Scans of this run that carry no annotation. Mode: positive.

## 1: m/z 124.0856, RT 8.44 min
Product m/z	INTENSITY
84.9609	19.7
100.9464	6.2
102.9700	6.2
107.9484	6.2
124.0856	100.0

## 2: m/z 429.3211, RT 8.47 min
Product m/z	INTENSITY
215.8891	8.1
260.9177	8.1
269.9256	9.0
273.1697	8.1
292.8986	8.1
300.8911	10.3
305.8323	9.0
326.9265	7.4
337.3822	7.4
338.8939	17.7
341.8975	7.4
352.8062	8.4
360.8823	11.0
368.8740	11.9
372.9282	8.4
386.8553	12.3
386.8841	14.8
406.0300	14.2
406.3539	9.7
408.8462	8.4
412.1978	7.4
429.3196	100.0

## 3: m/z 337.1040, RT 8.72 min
Product m/z	INTENSITY
97.0994	14.5
139.1322	7.2
149.1237	6.2
219.0634	6.9
239.8690	10.0
252.0693	8.3
252.8754	9.3
254.0218	5.2
254.9939	5.9
261.8890	6.9
296.3311	6.5
300.9006	5.5
301.2855	6.2
302.1083	11.0
319.2925	11.4
329.8745	11.7
335.2404	9.3
337.1063	100.0

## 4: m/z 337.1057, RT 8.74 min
Product m/z	INTENSITY
175.1487	8.7
207.2063	8.0
210.8977	7.6
211.1349	7.2
220.9141	8.3
248.1228	11.4
258.8958	6.8
271.2432	13.3
273.9177	16.3
284.9232	10.2
290.1905	8.3
292.1731	10.6
295.9160	7.6
302.0212	8.0
303.9389	7.2
306.8792	11.4
306.9038	8.0
310.8673	6.8
310.8962	9.9
312.2889	8.0
312.8963	7.6
337.1054	100.0

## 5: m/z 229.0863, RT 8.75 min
Product m/z	INTENSITY
145.1008	2.0
145.9880	1.9
146.9685	2.1
158.0760	2.0
159.0294	2.6
159.0493	3.0
159.0782	1.8
165.9988	2.2
175.0180	2.1
175.0380	13.1
181.9503	3.0
185.0469	4.1
187.0452	2.2
201.9519	2.4
202.1337	2.1
202.8942	2.5
204.9659	3.7
208.0654	2.1
214.0686	4.1
214.1192	2.7
215.1425	2.8
229.0883	100.0

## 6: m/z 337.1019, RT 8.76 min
Product m/z	INTENSITY
81.0681	7.9
163.0271	10.9
207.1400	12.5
233.0686	12.5
248.9534	10.9
272.8824	9.2
278.9045	9.2
281.8972	10.9
290.1685	13.0
292.9889	8.8
294.9181	7.9
295.0955	15.1
297.9023	12.5
298.8829	13.8
301.2933	16.3
314.9301	7.9
318.6560	8.4
331.2213	12.5
332.9275	10.0
335.1652	10.0
335.2863	7.9
337.1027	100.0

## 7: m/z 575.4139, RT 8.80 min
Product m/z	INTENSITY
206.9221	4.2
242.1649	4.5
285.8394	3.8
317.9042	4.2
390.3337	4.6
394.2794	4.0
399.0707	4.2
412.0271	4.3
423.3156	6.4
430.8570	4.8
437.8219	4.6
468.8288	4.3
471.1362	4.3
471.6831	4.6
488.3912	3.9
513.5462	3.9
517.2856	3.9
531.9460	3.9
534.7773	4.3
535.2943	6.1
556.0651	4.9
575.4119	100.0

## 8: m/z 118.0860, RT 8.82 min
Product m/z	INTENSITY
94.9444	4.8
115.9631	6.1
118.0842	100.0

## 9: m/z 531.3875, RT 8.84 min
Product m/z	INTENSITY
136.9186	7.6
152.0464	7.4
294.8284	7.1
302.2388	11.2
390.8500	7.4
405.4405	7.6
406.8203	8.7
413.8706	8.7
421.5007	12.0
422.7724	9.0
424.2783	7.4
446.8531	7.1
448.6719	8.5
449.8042	8.2
459.3262	9.3
465.1139	9.6
470.8449	10.9
472.4764	9.3
473.2217	9.0
498.8158	8.5
511.7852	10.4
531.3850	100.0

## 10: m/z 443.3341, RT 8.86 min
Product m/z	INTENSITY
160.9853	3.8
194.9706	3.1
212.7717	4.0
277.1898	4.2
280.9234	4.0
288.2286	4.3
321.2053	5.3
326.8830	3.6
327.8212	3.3
330.8383	4.4
369.8907	3.1
375.0374	4.8
379.2035	3.4
381.3646	3.1
397.0110	3.3
403.1855	26.2
404.1924	10.9
406.8615	5.3
417.3090	3.8
418.0878	3.4
419.1996	3.4
443.3354	100.0

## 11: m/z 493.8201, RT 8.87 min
Product m/z	INTENSITY
202.1333	4.0
250.1554	7.5
263.0107	3.3
281.1600	4.3
309.2060	3.9
328.3763	4.6
337.2038	4.1
358.7274	3.5
359.8738	3.4
366.7436	3.4
367.7689	4.2
386.2621	3.3
386.8926	3.7
392.7531	3.9
394.7646	3.3
400.2642	3.1
407.8520	4.5
417.2953	5.8
446.8516	6.0
465.7830	3.6
469.8264	3.4
493.8218	100.0

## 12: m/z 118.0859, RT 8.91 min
Product m/z	INTENSITY
76.9320	4.3
118.0848	100.0

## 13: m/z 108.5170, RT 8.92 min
Product m/z	INTENSITY
87.0043	8.0
96.0094	14.1
98.5110	100.0
99.5124	12.0
101.2036	4.7
108.5196	10.0

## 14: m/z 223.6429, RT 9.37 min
Product m/z	INTENSITY
112.9972	22.1
126.9934	22.1
131.0031	14.5
149.0127	36.6
156.0895	15.7
161.9374	13.4
165.1685	15.7
167.0163	18.6
178.7804	39.5
178.8163	14.5
179.1335	49.4
181.1303	14.0
188.1353	33.1
190.0854	16.3
190.1407	100.0
195.9486	20.3
199.1425	14.0
203.1050	15.7
203.1314	29.1
212.1373	41.3
221.1407	18.0
221.2294	15.1

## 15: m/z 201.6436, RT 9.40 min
Product m/z	INTENSITY
117.9602	6.8
119.0858	6.0
139.0221	7.0
153.9744	6.0
165.0226	8.6
170.0473	5.2
171.1333	7.5
177.9861	10.1
178.1254	9.1
179.1289	76.9
180.8137	8.1
181.1329	14.0
188.1338	100.0
189.1328	7.0
190.1381	27.5
193.8292	8.1
194.0028	15.6
197.1407	18.4
198.0796	5.7
198.7863	5.7
199.1283	7.8
199.1430	7.3

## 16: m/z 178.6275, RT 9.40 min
Product m/z	INTENSITY
113.9620	65.7
116.0030	91.4
150.0777	54.3
155.9735	51.4
162.9378	68.6
163.1470	74.3
170.1220	100.0
171.0611	57.1
176.1210	97.1

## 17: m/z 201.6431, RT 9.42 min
Product m/z	INTENSITY
91.0557	9.3
110.0941	8.6
128.0037	9.0
156.0364	9.0
156.9848	7.6
161.0302	9.7
170.1260	11.0
173.1675	11.0
178.8304	22.8
178.8634	10.0
179.1284	54.5
180.0531	9.0
181.1283	11.4
181.1931	10.3
187.1146	10.7
188.1352	100.0
188.8967	7.9
189.1317	10.0
189.9610	10.7
190.1329	59.7
197.1389	19.0
199.1394	27.2

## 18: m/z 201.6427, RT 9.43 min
Product m/z	INTENSITY
135.9698	17.4
152.0321	30.3
155.1053	17.4
157.0191	40.4
159.0149	23.9
161.1342	33.9
166.0550	28.4
169.7989	23.9
170.0490	18.3
171.0261	26.6
172.0648	19.3
176.9756	14.7
178.8015	37.6
179.1244	45.9
179.2095	22.9
181.1290	45.9
182.0450	29.3
184.0697	25.7
185.0597	22.9
185.1052	21.1
190.1331	100.0

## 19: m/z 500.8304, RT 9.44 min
Product m/z	INTENSITY
193.9105	2.5
208.9066	3.1
220.9360	3.7
223.0232	2.6
238.1393	2.9
288.8899	3.2
296.1029	2.8
297.1814	2.8
301.1706	2.6
328.0041	2.5
329.1635	2.7
373.7430	3.0
379.2462	2.7
379.8714	3.4
408.3652	2.8
437.8364	3.2
438.1545	3.1
440.8576	2.5
442.7991	2.6
450.2616	2.7
487.3295	6.0
500.8318	100.0

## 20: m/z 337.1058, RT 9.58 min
Product m/z	INTENSITY
151.1397	13.9
152.9684	9.1
167.0169	10.2
168.9880	8.4
171.0256	10.9
178.0262	9.1
189.0067	9.5
195.0657	8.0
197.0424	9.9
215.0507	11.7
224.0006	9.1
237.0328	8.8
239.0142	8.8
280.0950	10.6
288.0562	8.4
294.9053	14.2
296.6925	8.4
302.8996	10.6
308.1057	8.4
310.0656	8.4
313.9301	11.7
337.1078	100.0

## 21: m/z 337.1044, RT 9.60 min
Product m/z	INTENSITY
136.9325	11.9
140.0177	7.9
157.0172	9.1
169.0155	7.1
181.0459	12.6
186.9857	7.9
199.0672	7.1
202.0364	8.7
205.9200	11.1
215.0141	10.3
225.0388	9.1
226.0383	8.7
253.0686	10.7
277.9045	11.1
281.0842	7.9
290.9112	7.5
292.8964	9.9
302.8675	9.9
325.1851	11.1
330.9203	7.5
335.1620	10.7
337.1031	100.0

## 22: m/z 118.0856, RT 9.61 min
Product m/z	INTENSITY
100.9258	10.2
118.0861	100.0

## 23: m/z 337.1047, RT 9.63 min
Product m/z	INTENSITY
83.1011	10.0
200.0456	11.9
207.0445	9.6
214.8759	7.3
247.0139	8.4
258.8992	9.6
263.2544	10.0
277.1107	6.5
277.2079	8.0
280.3128	10.3
282.9023	13.4
287.0763	8.0
288.8789	10.0
294.9550	11.1
308.8872	6.9
311.8762	6.9
315.1573	9.2
319.2018	7.7
330.9162	7.7
331.3944	11.9
335.2557	9.6
337.1026	100.0

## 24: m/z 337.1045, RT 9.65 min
Product m/z	INTENSITY
117.9656	10.8
134.9064	6.5
147.0567	7.7
151.9769	6.2
154.9857	7.1
214.8639	8.6
224.0549	6.5
252.9169	6.2
254.8692	7.1
273.8517	7.7
276.9126	6.8
280.9213	8.9
290.8934	7.4
292.8991	6.2
298.9164	7.1
302.8919	6.8
309.1265	11.4
317.1777	8.0
318.1414	6.2
322.1661	7.7
331.9819	8.0
337.1051	100.0

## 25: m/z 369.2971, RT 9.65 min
Product m/z	INTENSITY
98.9694	7.5
167.0216	7.5
178.1628	9.3
184.8908	8.9
186.8936	7.1
213.8799	8.6
221.1102	8.6
229.0591	7.5
230.7375	9.6
261.1385	12.1
272.9950	7.1
278.8262	7.1
291.1715	7.1
301.0316	7.1
313.8798	10.4
323.8412	10.7
326.9232	7.1
340.8685	8.9
343.8794	7.1
345.1056	8.2
358.7127	12.9
369.2998	100.0

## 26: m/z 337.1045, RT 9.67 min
Product m/z	INTENSITY
85.1018	12.2
98.9841	13.1
125.9883	10.6
152.0416	11.0
194.9564	8.6
203.0228	12.2
213.0523	7.8
224.9379	9.0
243.8053	13.5
257.1356	10.2
270.9156	10.2
272.8843	11.4
273.9127	8.2
281.2935	7.8
290.8943	11.0
297.3295	7.8
299.1694	7.8
308.8959	16.3
313.9050	7.8
321.8768	14.7
326.1614	13.9
337.1080	100.0

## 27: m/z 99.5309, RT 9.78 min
Product m/z	INTENSITY
88.0239	87.5
96.9539	67.5
97.0113	100.0
97.1331	40.0

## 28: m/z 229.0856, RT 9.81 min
Product m/z	INTENSITY
142.9900	9.1
146.9617	4.3
153.0549	3.5
155.0833	7.9
158.0745	4.6
159.0443	4.9
159.0790	4.3
163.9498	5.8
175.0394	12.8
181.9480	5.8
181.9745	3.3
182.9318	3.5
184.8875	3.3
186.9806	4.0
199.0422	4.0
204.0230	4.0
208.0589	4.7
213.9722	3.8
214.0609	4.4
221.0513	4.3
223.1397	5.0
229.0884	100.0

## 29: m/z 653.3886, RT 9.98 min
Product m/z	INTENSITY
81.0608	5.1
107.9673	4.2
227.0907	10.2
230.9305	4.5
241.2147	6.1
267.1256	10.2
337.0269	11.4
368.8402	5.4
393.0858	5.1
413.1670	10.4
449.2888	6.1
453.2011	6.3
525.1829	4.2
527.2308	4.5
546.0577	4.1
557.8233	4.7
573.2480	12.4
581.2009	5.5
581.2567	10.2
637.2977	42.0
651.2754	6.0
653.3928	100.0

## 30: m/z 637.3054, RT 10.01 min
Product m/z	INTENSITY
132.0944	10.2
185.0534	11.8
221.9467	16.5
227.0503	10.2
241.2092	13.7
337.0233	18.4
368.2866	12.5
393.0883	25.1
397.8072	12.9
398.8385	10.2
464.2812	14.5
469.1265	14.1
473.2899	12.2
496.3823	10.6
501.3124	14.9
525.1832	42.4
526.1781	14.9
581.2422	84.7
582.2512	32.9
618.4870	12.2
635.7480	11.8
637.3123	100.0

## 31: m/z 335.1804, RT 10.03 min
Product m/z	INTENSITY
103.8496	13.2
111.1188	9.2
129.0892	11.0
139.0097	7.7
151.0983	8.5
170.9525	9.2
177.1704	10.3
178.1666	13.6
185.0055	12.1
221.0304	35.3
241.2156	42.7
242.2578	10.7
244.0890	8.1
245.1368	16.9
260.9114	7.7
261.0586	13.6
264.8767	7.7
279.0756	35.7
288.9003	7.7
317.2110	13.2
331.2148	11.4
335.1808	100.0

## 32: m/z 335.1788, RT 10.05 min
Product m/z	INTENSITY
85.0675	12.5
146.0649	10.0
149.1264	9.0
185.0059	8.7
197.9776	8.4
203.0255	15.4
241.1807	9.6
241.2153	27.0
242.2204	10.9
243.0541	9.0
248.9415	11.3
261.0635	22.5
279.0764	10.0
295.1920	9.3
303.2389	10.3
313.2073	19.0
315.1227	8.7
317.2751	10.0
319.8887	12.9
327.9117	9.6
331.2170	21.2
335.1818	100.0

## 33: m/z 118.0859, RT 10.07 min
Product m/z	INTENSITY
103.9534	5.9
118.0852	100.0

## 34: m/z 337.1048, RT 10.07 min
Product m/z	INTENSITY
141.0200	5.1
166.0206	11.0
203.0273	13.4
221.0218	10.0
241.2153	5.9
261.0628	5.1
279.0684	10.4
289.1765	6.3
295.1725	10.0
303.2362	14.3
303.7357	13.2
303.7583	8.6
303.7873	6.1
312.2481	11.8
313.0110	7.9
313.2022	6.1
314.2102	10.2
314.7549	5.9
331.2138	44.2
335.1822	50.1
335.2238	40.1
337.1034	100.0

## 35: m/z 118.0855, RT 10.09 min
Product m/z	INTENSITY
94.9349	5.4
118.0871	100.0

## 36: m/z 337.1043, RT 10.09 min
Product m/z	INTENSITY
75.0378	6.9
125.1202	7.5
177.1700	9.5
185.0128	6.9
208.8628	13.3
241.2153	9.0
257.2455	8.4
279.0763	6.6
297.0546	6.6
305.7846	9.2
306.1683	14.5
306.8576	7.8
312.3745	6.9
313.2016	25.1
314.7521	6.6
316.8888	9.2
331.0981	7.2
331.2174	100.0
332.2188	21.1
335.1826	21.1
335.2213	44.5
337.1051	81.8

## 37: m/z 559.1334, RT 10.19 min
Product m/z	INTENSITY
137.0388	3.2
223.0635	3.4
227.0337	3.2
234.9042	2.0
238.9162	3.4
275.0800	2.5
300.8687	2.3
325.2087	2.4
357.0696	2.1
371.1060	2.3
373.0936	3.2
378.3207	2.5
395.4777	2.1
400.8761	2.8
489.9442	2.1
517.9035	2.8
518.6117	2.8
530.0605	2.4
533.7156	2.1
545.4245	2.4
557.3281	2.1
559.1272	100.0

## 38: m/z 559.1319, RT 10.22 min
Product m/z	INTENSITY
163.0176	1.1
223.0615	3.2
225.0590	2.5
226.0506	1.3
286.0090	1.5
288.9205	1.2
298.0800	1.3
302.0529	1.1
323.2238	1.7
357.0680	1.8
358.0620	1.2
359.2485	2.3
373.0966	3.1
375.0915	1.7
378.2770	1.6
394.4325	1.6
497.1898	1.1
507.1870	1.1
526.9681	1.1
534.0406	1.1
557.2681	1.1
559.1300	100.0

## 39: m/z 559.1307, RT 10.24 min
Product m/z	INTENSITY
109.1043	5.8
112.0290	4.7
221.1263	6.6
223.0504	16.5
225.0463	5.0
227.0408	7.3
245.1565	15.5
341.2441	10.0
359.2595	7.4
370.2766	4.7
371.0989	5.0
373.1033	5.0
378.2897	75.6
378.7911	23.3
379.2921	16.0
433.2899	4.9
467.1848	6.3
497.1985	8.1
508.4296	4.9
516.1927	5.8
557.4363	9.4
559.1342	100.0

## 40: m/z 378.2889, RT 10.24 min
Product m/z	INTENSITY
90.9756	2.6
95.0730	3.9
109.1014	2.6
112.0267	24.3
115.8728	2.6
121.0332	6.7
131.0027	5.9
149.0107	4.8
167.0178	7.0
223.0544	4.7
245.1419	2.9
260.9320	3.5
341.1999	4.2
341.2368	6.0
343.2702	3.1
344.2406	2.5
359.2451	14.8
359.2867	2.5
359.3155	7.4
360.2582	4.1
365.2056	2.6
378.2903	100.0

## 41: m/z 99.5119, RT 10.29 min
Product m/z	INTENSITY
87.9973	78.6
97.0112	81.0
97.5081	100.0
99.5089	85.7

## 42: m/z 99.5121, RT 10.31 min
Product m/z	INTENSITY
78.9965	25.0
88.0051	29.6
97.0079	100.0

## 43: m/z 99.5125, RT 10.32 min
Product m/z	INTENSITY
88.0033	58.3
88.0210	72.9
96.0094	58.3
97.0049	100.0

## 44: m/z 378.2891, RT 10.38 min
Product m/z	INTENSITY
112.0268	3.6
131.0045	1.9
149.0130	1.2
175.9919	1.0
223.0475	3.6
245.1598	4.2
254.1572	1.4
267.2649	6.0
268.2706	1.4
323.2279	1.1
324.2228	1.4
327.2401	1.0
341.2353	5.3
341.3066	7.7
342.2440	1.3
342.3059	2.4
359.2450	15.3
359.3118	5.6
360.2431	2.3
360.3275	1.6
367.2622	1.0
378.2894	100.0

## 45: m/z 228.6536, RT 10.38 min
Product m/z	INTENSITY
114.9731	19.1
118.9657	28.1
130.9974	80.9
163.9720	37.1
169.0644	29.2
175.0418	34.8
185.0661	29.2
187.0000	30.3
187.0348	21.3
187.0741	24.7
198.0894	25.8
204.1380	44.9
208.7643	25.8
211.0686	33.7
212.0840	20.2
212.1466	28.1
213.0535	27.0
214.0656	22.5
217.1482	60.6
226.1113	31.4
226.1516	100.0
227.0907	25.8

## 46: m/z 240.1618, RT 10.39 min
Product m/z	INTENSITY
81.0704	4.1
84.0131	4.2
85.0947	4.2
109.1013	5.8
111.1095	5.8
119.0000	4.1
125.1375	3.8
131.0020	37.8
132.0086	3.9
149.0113	48.2
150.0111	6.8
151.0073	3.9
167.0221	26.9
173.0678	3.8
208.1405	16.9
216.1979	4.1
217.1476	33.1
217.8054	6.3
219.1266	5.3
226.1514	100.0
227.1495	10.8
238.1534	4.9

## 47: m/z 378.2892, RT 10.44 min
Product m/z	INTENSITY
81.0693	3.9
85.0822	4.5
85.0981	4.5
95.0880	4.9
97.0952	3.6
109.1036	4.9
112.0268	5.2
122.0239	3.4
123.1153	3.8
149.0129	6.0
223.0503	7.7
245.1578	17.0
267.2651	12.3
323.2190	5.3
341.2361	12.3
341.2707	5.3
341.3031	19.9
359.0947	3.8
359.2458	22.4
359.3101	7.7
360.2473	7.8
378.2903	100.0

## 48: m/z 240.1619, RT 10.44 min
Product m/z	INTENSITY
80.9466	8.2
85.0992	21.7
95.0842	7.5
109.1061	7.7
110.1063	9.0
111.1133	8.8
131.0020	24.2
149.0115	43.3
167.0218	8.2
173.0628	7.5
199.1419	9.3
208.1407	9.3
208.8262	9.0
212.9221	11.3
217.1204	10.3
217.1462	69.8
218.1516	12.6
226.1129	13.9
226.1524	100.0
228.0713	9.3
228.1486	21.4
238.1588	14.7

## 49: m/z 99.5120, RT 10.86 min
Product m/z	INTENSITY
74.9369	16.5
87.0044	13.7
88.0006	50.0
92.9464	8.2
97.0098	100.0

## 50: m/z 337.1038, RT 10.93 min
Product m/z	INTENSITY
116.9726	12.8
117.9612	5.1
134.0210	17.9
162.1321	5.6
210.9210	11.5
247.0927	6.8
280.9892	11.5
281.2010	10.3
308.8589	7.3
309.9068	8.5
319.3036	6.0
323.2435	9.8
337.1046	100.0

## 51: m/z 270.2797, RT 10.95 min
Product m/z	INTENSITY
81.0698	9.6
93.0731	8.9
120.9841	4.8
204.9038	6.4
222.9048	9.6
226.2582	7.7
231.1168	7.3
246.0161	6.4
257.8206	6.1
270.2817	100.0

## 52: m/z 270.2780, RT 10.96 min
Product m/z	INTENSITY
84.0820	6.4
86.0985	5.5
111.1169	6.4
173.0574	4.1
200.1995	5.5
214.1384	6.2
229.1003	3.6
229.2277	3.8
230.2493	7.2
236.9255	7.4
248.0415	3.6
252.2670	3.8
268.2714	3.6
270.2816	100.0

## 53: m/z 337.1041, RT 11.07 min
Product m/z	INTENSITY
107.0808	4.8
140.1163	7.9
169.0817	7.5
203.8604	4.8
203.8857	6.2
275.8950	11.6
288.8905	9.2
291.0337	7.5
303.2910	6.5
303.6769	9.6
308.9355	10.3
313.8715	5.5
329.8956	7.5
331.8776	8.2
335.1984	7.2
335.3007	6.2
337.1014	100.0

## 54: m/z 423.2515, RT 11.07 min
Product m/z	INTENSITY
112.0544	16.5
125.9863	26.4
174.9901	19.0
189.0095	16.5
195.0705	14.3
201.1531	13.0
219.0370	13.0
219.1830	12.5
227.0353	17.7
229.0759	24.2
231.0524	13.9
359.2060	37.7
377.2182	24.2
378.2263	17.7
379.2167	38.5
382.2265	16.0
383.8276	12.5
395.2334	100.0
397.2330	30.7
400.2354	33.8
402.2358	18.6
414.7712	12.1

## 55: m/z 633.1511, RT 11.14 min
Product m/z	INTENSITY
102.0682	2.3
117.0705	2.2
186.0778	2.2
223.0652	2.2
224.0606	2.2
285.0177	3.3
301.0467	2.4
303.0234	2.3
354.9662	1.8
357.0676	1.9
371.1007	2.9
372.1008	2.0
373.1033	4.5
374.1067	2.9
391.1057	1.9
402.8361	1.8
447.0731	1.8
495.4102	2.1
565.6508	2.5
614.4799	2.6
630.6049	2.3
633.1492	100.0

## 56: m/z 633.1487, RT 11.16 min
Product m/z	INTENSITY
136.9019	3.1
223.0627	5.3
224.0724	3.1
225.0206	2.4
259.2009	2.6
273.8224	3.6
285.0146	4.0
299.0696	2.7
299.0924	2.7
300.0605	3.7
356.0696	3.4
358.0617	2.4
373.0947	12.3
403.0948	2.7
447.1177	2.6
508.5255	2.8
509.3952	2.7
515.7525	3.0
617.3597	2.8
620.7835	2.4
631.4285	2.4
633.1487	100.0

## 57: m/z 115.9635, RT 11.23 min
Product m/z	INTENSITY
74.9351	11.8
115.9632	100.0

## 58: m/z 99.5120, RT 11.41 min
Product m/z	INTENSITY
74.9383	12.7
88.0041	15.1
97.0070	100.0

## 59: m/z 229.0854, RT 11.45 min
Product m/z	INTENSITY
119.0476	10.1
119.9744	12.8
120.9782	5.4
143.0486	8.1
153.0513	10.7
163.9639	4.4
165.9520	6.0
173.0588	9.7
175.0403	7.7
181.9736	9.7
184.8857	7.4
199.0396	9.4
211.0707	9.1
213.0528	16.1
213.1101	7.7
214.0604	12.1
229.0879	100.0

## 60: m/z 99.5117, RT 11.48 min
Product m/z	INTENSITY
88.0040	46.0
94.9447	21.3
97.0086	100.0

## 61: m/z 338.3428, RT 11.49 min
Product m/z	INTENSITY
121.0989	12.7
123.1183	10.1
135.1150	7.2
153.1630	7.2
174.1404	5.4
180.9220	9.4
202.1164	7.2
203.8782	5.8
226.2110	8.0
233.2282	6.2
240.2335	10.5
258.9497	7.2
268.2637	6.5
294.7990	8.3
303.2620	8.3
309.8823	6.9
310.8495	6.9
321.3199	5.4
322.3190	9.1
326.9113	10.1
338.3451	100.0

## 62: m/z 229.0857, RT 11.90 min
Product m/z	INTENSITY
119.9745	11.9
128.0567	5.5
141.9841	9.3
147.0467	10.6
163.9635	44.5
175.0401	9.3
177.0604	11.4
181.9728	7.2
186.9828	30.9
187.0135	8.9
187.0705	7.2
200.9724	9.3
213.0371	12.3
214.0631	12.3
215.0219	8.9
216.2695	12.3
219.9603	8.9
226.9856	9.7
229.0827	100.0

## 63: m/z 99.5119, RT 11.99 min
Product m/z	INTENSITY
88.0035	9.4
97.0098	100.0

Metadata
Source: Citrus sinensis
Instrument: maXis 4G
Preparation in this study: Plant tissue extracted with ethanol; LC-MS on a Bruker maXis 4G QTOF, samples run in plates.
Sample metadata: material: Budwood; strain: Hamlin
Title: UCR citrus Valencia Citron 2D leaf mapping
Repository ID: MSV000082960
